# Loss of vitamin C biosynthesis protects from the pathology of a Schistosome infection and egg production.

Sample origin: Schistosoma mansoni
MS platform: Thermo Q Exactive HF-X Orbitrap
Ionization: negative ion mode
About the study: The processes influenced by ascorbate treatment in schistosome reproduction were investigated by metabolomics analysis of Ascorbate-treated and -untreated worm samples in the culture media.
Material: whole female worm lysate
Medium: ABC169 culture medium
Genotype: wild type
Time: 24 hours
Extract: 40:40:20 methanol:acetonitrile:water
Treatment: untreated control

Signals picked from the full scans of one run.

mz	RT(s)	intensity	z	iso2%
700.076	459	1.7e5	-	-
300.493	459	1.6e5	-	-
319.027	459	1.6e5	-	-
158.046	459	1.2e5	-	-
133.014	459	9.9e4	-	-
146.059	460	7.3e5	-	-
130.062	460	6.4e5	-	-
288.120	460	5.7e5	-	-
227.104	460	2.3e5	-	-
159.066	460	1.8e5	-	-
220.992	460	1.6e5	-	-
377.086	461	1.4e6	1	36
291.131	461	4.2e5	-	-
101.072	461	3.9e5	-	-
202.006	461	3.9e5	-	-
256.130	461	2.5e5	-	-
487.177	461	1.9e5	-	-
157.062	461	1.8e5	-	-
157.006	461	1.7e5	-	-
239.962	461	1.6e5	-	-
948.808	461	1.5e5	-	-
255.159	461	1.3e5	-	-
114.079	461	1.1e5	-	-
314.906	461	9.6e4	-	-
165.024	462	8.2e5	-	-
223.988	462	7.7e5	-	-
155.004	462	5.3e5	-	-
225.396	462	4.2e5	-	-
341.109	462	3.8e5	-	-
77.040	462	3.3e5	-	-
165.027	462	2.9e5	-	-
212.075	462	2.0e5	-	-
187.098	462	1.9e5	-	-
130.040	462	1.0e5	-	-
88.042	463	8.9e5	-	-
156.001	463	5.6e5	-	-
227.065	463	2.9e5	-	-
225.985	463	2.7e5	-	-
123.034	463	1.5e5	-	-
283.353	463	1.0e5	-	-
369.042	464	1.0e6	-	-
167.026	464	7.4e5	-	-
167.044	464	3.3e5	-	-
334.080	464	2.1e5	-	-
165.029	464	2.1e5	-	-
126.003	464	1.2e5	-	-
137.967	464	9.8e4	-	-
333.066	466	1.4e6	-	-
135.045	466	1.1e6	-	-
79.957	466	8.0e5	-	-
355.048	466	4.7e5	-	-
371.039	466	4.3e5	-	-
76.970	466	2.9e5	-	-
173.082	466	2.7e5	-	-
106.981	466	1.3e5	-	-
126.031	466	1.3e5	-	-
548.121	466	1.2e5	-	-
167.046	466	1.0e5	-	-
124.007	467	2.7e6	-	-
106.041	467	5.1e5	-	-
255.237	467	4.3e5	-	-
255.230	467	3.3e5	-	-
299.025	467	2.6e5	-	-
500.102	467	2.0e5	-	-
167.028	467	2.0e5	-	-
283.260	467	1.5e5	-	-
185.155	467	1.3e5	-	-
172.958	468	1.6e6	-	-
320.092	468	7.2e5	-	-
275.108	468	4.0e5	-	-
829.139	468	3.5e5	1	-
149.003	468	3.3e5	-	-
948.586	468	2.9e5	-	-
146.012	468	2.6e5	-	-
95.025	468	2.4e5	-	-
188.011	468	2.1e5	-	-
381.085	468	1.9e5	-	-
513.092	468	1.9e5	-	-
305.975	468	1.7e5	-	-
408.012	468	1.5e5	-	-
255.045	468	1.3e5	-	-
335.065	468	1.2e5	-	-
123.056	468	1.1e5	-	-
170.985	468	1.1e5	-	-
662.102	469	3.0e6	1	4
572.080	469	8.7e5	1	-
113.035	469	7.9e5	-	-
134.047	469	6.5e5	-	-
114.020	469	6.2e5	-	-
165.040	469	3.2e5	-	-
328.115	469	2.9e5	-	-
562.036	469	2.5e5	-	-
473.113	469	1.7e5	-	-
248.032	469	1.6e5	-	-
95.980	469	1.6e5	-	-
378.097	469	1.5e5	-	-
578.010	469	1.3e5	-	-
150.034	469	1.2e5	-	-
248.973	469	1.1e5	-	-
332.146	469	1.1e5	-	-
283.192	469	1.0e5	-	-
239.060	469	9.4e4	-	-
88.042	470	6.6e5	-	-
387.152	470	2.1e5	-	-
348.060	470	1.3e5	-	-
231.016	470	1.1e5	-	-
116.934	470	1.0e5	-	-
287.054	471	3.8e5	-	-
306.071	471	3.6e5	-	-
323.038	471	2.8e5	-	-
159.066	471	2.0e5	-	-
89.040	471	1.6e5	-	-
176.056	471	1.4e5	-	-
131.074	471	1.2e5	-	-
121.040	471	1.1e5	-	-
281.910	471	1.0e5	-	-
495.095	471	1.0e5	-	-
283.255	471	1.0e5	-	-
231.099	472	3.1e6	1	-
354.131	472	7.1e5	1	-
421.158	472	2.4e5	-	-
273.092	472	2.0e5	-	-
74.037	472	1.0e5	-	-
119.032	472	1.0e5	-	-
230.013	474	1.4e6	-	-
146.078	474	5.6e5	-	-
350.049	474	3.9e5	-	-
306.176	474	2.7e5	-	-
306.066	474	2.3e5	-	-
187.061	474	1.9e5	-	-
128.062	474	1.7e5	-	-
119.059	474	1.6e5	-	-
187.109	474	1.4e5	-	-
108.045	474	1.3e5	-	-
306.067	475	2.4e5	-	-
401.168	475	2.2e5	-	-
126.017	476	4.0e5	-	-
315.081	476	2.5e5	-	-
320.011	476	2.1e5	-	-
399.058	476	1.2e5	-	-
283.176	476	9.9e4	-	-
204.004	476	9.6e4	-	-
225.099	477	4.0e5	-	-
72.009	477	3.5e5	-	-
383.084	477	3.4e5	-	-
448.168	477	1.7e5	-	-
272.007	477	1.6e5	-	-
89.009	477	1.6e5	-	-
377.002	477	1.5e5	-	-
128.008	477	1.3e5	-	-
114.033	477	1.2e5	-	-
217.062	477	1.2e5	-	-
235.954	477	1.2e5	-	-
565.096	477	1.1e5	-	-
309.109	477	9.6e4	-	-
100.004	477	9.4e4	-	-
195.051	478	2.2e6	1	-
321.130	478	6.8e5	1	-
191.020	478	5.8e5	-	-
228.051	478	4.2e5	-	-
275.054	478	4.1e5	-	-
305.978	478	2.9e5	-	-
521.132	478	2.8e5	-	-
139.007	478	2.7e5	-	-
318.076	478	2.6e5	-	-
296.052	478	2.5e5	-	-
451.087	478	2.4e5	-	-
277.051	478	1.8e5	-	-
543.114	478	1.3e5	-	-
329.124	478	1.2e5	-	-
239.899	478	1.2e5	-	-
318.022	478	1.2e5	-	-
237.902	478	1.1e5	-	-
132.982	478	1.0e5	-	-
405.066	478	9.5e4	-	-
278.001	479	3.9e5	-	-
391.147	479	3.5e5	-	-
305.045	479	2.7e5	-	-
140.012	479	2.6e5	-	-
236.031	479	2.4e5	-	-
388.014	479	2.3e5	-	-
157.050	479	2.0e5	-	-
224.166	479	1.4e5	-	-
203.056	479	1.2e5	-	-
343.091	479	1.1e5	-	-
126.056	479	1.0e5	-	-
189.077	480	1.6e5	-	-
152.996	480	1.6e5	-	-
144.975	480	1.2e5	-	-
249.055	482	1.7e6	1	-
237.092	482	1.4e6	-	-
215.033	482	1.0e6	-	-
556.165	482	7.0e5	1	-
189.040	482	6.2e5	-	-
171.077	482	3.3e5	-	-
232.925	482	2.9e5	-	-
232.979	482	2.7e5	-	-
172.036	482	2.3e5	-	-
316.116	482	1.9e5	-	-
172.061	482	1.9e5	-	-
